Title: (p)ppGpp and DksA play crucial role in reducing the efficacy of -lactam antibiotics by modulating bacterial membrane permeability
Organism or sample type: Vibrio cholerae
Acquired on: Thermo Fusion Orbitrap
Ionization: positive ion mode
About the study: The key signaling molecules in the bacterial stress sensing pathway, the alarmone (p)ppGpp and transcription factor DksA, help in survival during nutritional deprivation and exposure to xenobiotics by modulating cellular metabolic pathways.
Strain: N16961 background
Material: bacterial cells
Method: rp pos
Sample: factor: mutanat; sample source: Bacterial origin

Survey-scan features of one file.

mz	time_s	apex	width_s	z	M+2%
255.1357	738	6.6e3	53	-	-
173.0785	738	6.1e3	89	-	-
377.2631	738	4.9e3	27	-	-
151.0745	738	4.6e3	14	-	-
313.2139	740	2.1e4	44	-	-
237.1823	740	9.8e3	62	-	-
141.0659	740	5.0e3	23	-	-
205.0119	742	1.6e4	46	-	-
268.9218	742	5.6e3	32	-	-
133.9616	742	5.0e3	11	-	-
165.1274	742	4.9e3	59	-	-
392.2879	742	4.6e3	12	-	-
318.1446	742	4.2e3	23	-	-
171.1015	744	9.0e3	57	-	-
305.1904	744	6.1e3	59	-	-
317.1150	744	5.5e3	23	-	-
217.1435	744	3.5e3	14	-	-
131.0704	745	4.1e3	14	-	-
217.0319	747	1.4e4	35	-	-
136.9896	749	1.9e4	73	-	-
479.1435	749	6.1e3	66	-	-
251.2007	749	5.3e3	27	-	-
173.9848	749	5.1e3	50	-	-
483.0762	749	4.3e3	11	-	-
135.0233	751	2.6e4	53	-	-
149.9974	751	1.6e4	84	-	-
168.0080	751	9.7e3	71	-	-
241.2050	751	8.5e3	64	-	-
223.0965	751	5.3e3	14	-	-
196.9613	751	3.7e3	12	-	-
307.1860	751	3.5e3	16	-	-
129.0546	752	5.6e3	27	-	-
82.9450	752	4.7e3	16	-	-
163.1482	752	4.3e3	41	-	-
158.0029	752	4.2e3	28	-	-
104.0788	752	3.9e3	18	-	-
139.0546	754	1.3e4	43	-	-
213.0006	754	1.1e4	46	-	-
107.0285	754	7.8e3	75	-	-
231.1591	754	5.5e3	21	-	-
173.0808	754	4.9e3	51	-	-
197.1172	754	4.7e3	16	-	-
175.1103	754	3.6e3	16	-	-
334.1887	756	8.6e3	52	-	-
226.1591	756	5.9e3	46	-	-
133.9662	756	4.2e3	18	-	-
348.3109	756	4.0e3	19	-	-
316.1333	760	7.2e3	52	-	-
250.2014	760	5.8e3	53	-	-
110.1047	760	4.5e3	23	-	-
151.0068	761	5.7e3	18	-	-
137.0589	761	4.9e3	32	-	-
160.0969	761	4.7e3	50	-	-
196.0029	763	1.1e4	66	-	-
280.0968	763	6.0e3	14	-	-
243.2319	763	5.5e3	50	-	-
231.0112	763	5.2e3	43	-	-
235.1904	763	4.4e3	34	-	-
191.1795	763	4.3e3	41	-	-
110.0601	763	3.9e3	11	-	-
477.1464	765	3.2e4	85	1	-
165.0910	765	1.4e4	18	-	-
247.1121	767	5.9e3	21	-	-
159.1129	767	5.2e3	21	-	-
207.1356	767	5.2e3	50	-	-
216.1288	767	4.8e3	16	-	-
270.2509	767	4.4e3	41	-	-
223.0965	768	5.1e3	16	-	-
594.1582	768	4.8e3	9	-	-
225.1479	768	4.0e3	23	-	-
151.0753	770	6.4e3	39	-	-
205.1224	770	5.9e3	91	-	-
129.0542	770	5.7e3	12	-	-
262.9830	770	5.7e3	48	-	-
173.9615	770	5.0e3	41	-	-
255.2432	770	4.3e3	19	-	-
148.9758	772	2.8e4	14	-	-
217.1071	772	8.5e3	59	-	-
203.1067	772	5.6e3	39	-	-
153.0071	772	5.4e3	16	-	-
305.2517	772	4.0e3	23	-	-
119.0704	772	3.8e3	14	-	-
392.2878	777	5.2e3	53	-	-
185.0809	777	4.6e3	23	-	-
131.0016	777	3.9e3	28	-	-
129.0544	779	7.2e3	16	-	-
255.1956	779	6.3e3	107	-	-
235.1904	779	5.4e3	23	-	-
179.1061	779	5.4e3	41	-	-
172.1414	779	4.8e3	21	-	-
152.0165	779	4.6e3	14	-	-
194.1469	779	3.8e3	25	-	-
115.0868	781	5.3e3	39	-	-
251.2007	781	4.9e3	73	-	-
195.0998	781	4.9e3	41	-	-
318.1445	781	3.5e3	18	-	-
117.1024	783	5.4e3	14	-	-
228.2040	783	5.0e3	16	-	-
289.2374	783	4.5e3	32	-	-
312.3262	783	4.3e3	14	-	-
253.1800	783	4.3e3	18	-	-
215.2007	783	4.3e3	18	-	-
189.1122	783	4.0e3	25	-	-
104.0708	784	6.3e3	43	-	-
115.0389	784	5.7e3	43	-	-
207.2108	784	5.2e3	27	-	-
307.1123	786	4.7e3	76	-	-
145.0346	786	3.9e3	14	-	-
197.1172	786	3.8e3	32	-	-
148.9758	788	3.1e4	27	-	-
136.0757	788	5.2e3	34	-	-
122.9296	788	4.7e3	14	-	-
134.0380	790	3.9e3	12	-	-
156.1465	791	5.6e3	46	-	-
173.9848	791	5.2e3	32	-	-
139.1393	791	4.3e3	41	-	-
167.0683	793	3.9e3	16	-	-
226.1591	795	4.6e3	23	-	-
216.1288	795	4.0e3	22	-	-
112.0758	795	4.0e3	11	-	-
153.0534	795	3.3e3	20	-	-
167.1067	797	1.5e4	80	-	-
129.0659	797	5.1e3	48	-	-
257.2112	797	5.1e3	75	-	-
201.1849	797	4.3e3	29	-	-
144.1101	797	3.3e3	14	-	-
449.1215	799	5.6e3	22	-	-
267.1956	799	5.4e3	22	-	-
195.1016	799	5.3e3	18	-	-
88.0394	801	5.6e3	34	-	-
373.0807	801	4.3e3	37	-	-
101.0598	802	4.4e4	80	-	-
128.1071	802	5.7e3	37	-	-
137.0597	802	5.1e3	29	-	-
236.2091	802	4.8e3	36	-	-
141.0547	802	3.9e3	37	-	-
183.1016	804	1.2e4	84	-	-
221.1173	804	3.9e3	12	-	-
104.0789	804	3.8e3	16	-	-
141.0911	806	1.5e4	89	-	-
129.0545	806	8.8e3	30	-	-
177.0547	806	4.1e3	12	-	-
306.2428	806	4.1e3	16	-	-
103.0391	806	4.1e3	12	-	-
141.0660	806	4.0e3	18	-	-
215.2007	808	5.1e3	14	-	-
158.1258	808	4.4e3	29	-	-
203.0591	808	4.3e3	27	-	-
161.1173	808	3.4e3	22	-	-
148.9758	809	3.5e4	12	-	-
430.0888	809	5.8e3	39	-	-
159.1128	809	4.8e3	27	-	-
173.0806	809	4.7e3	37	-	-
239.0762	809	4.0e3	20	-	-
208.0029	809	3.4e3	11	-	-
115.0388	813	7.9e3	29	-	-
122.0893	813	4.2e3	16	-	-
95.0493	813	3.8e3	16	-	-
113.0234	813	3.4e3	18	-	-
229.1434	815	4.4e3	41	-	-
206.1985	815	3.0e3	12	-	-
165.0910	817	3.0e4	50	-	-
464.1310	817	5.3e3	16	-	-
145.0346	817	4.4e3	23	-	-
134.9870	817	4.2e3	20	-	-
139.1393	817	4.0e3	9	-	-
300.2615	817	3.4e3	20	-	-
321.3194	818	4.9e3	11	-	-
334.1439	818	3.9e3	16	-	-
223.1604	818	3.6e3	21	-	-
70.0653	820	3.6e3	16	-	-
428.3816	822	3.9e3	12	-	-
115.0390	825	7.9e3	18	-	-
175.0965	829	4.3e3	19	-	-
177.1274	829	3.9e3	11	-	-
449.1220	831	6.5e3	18	-	-
141.0547	831	4.1e3	11	-	-
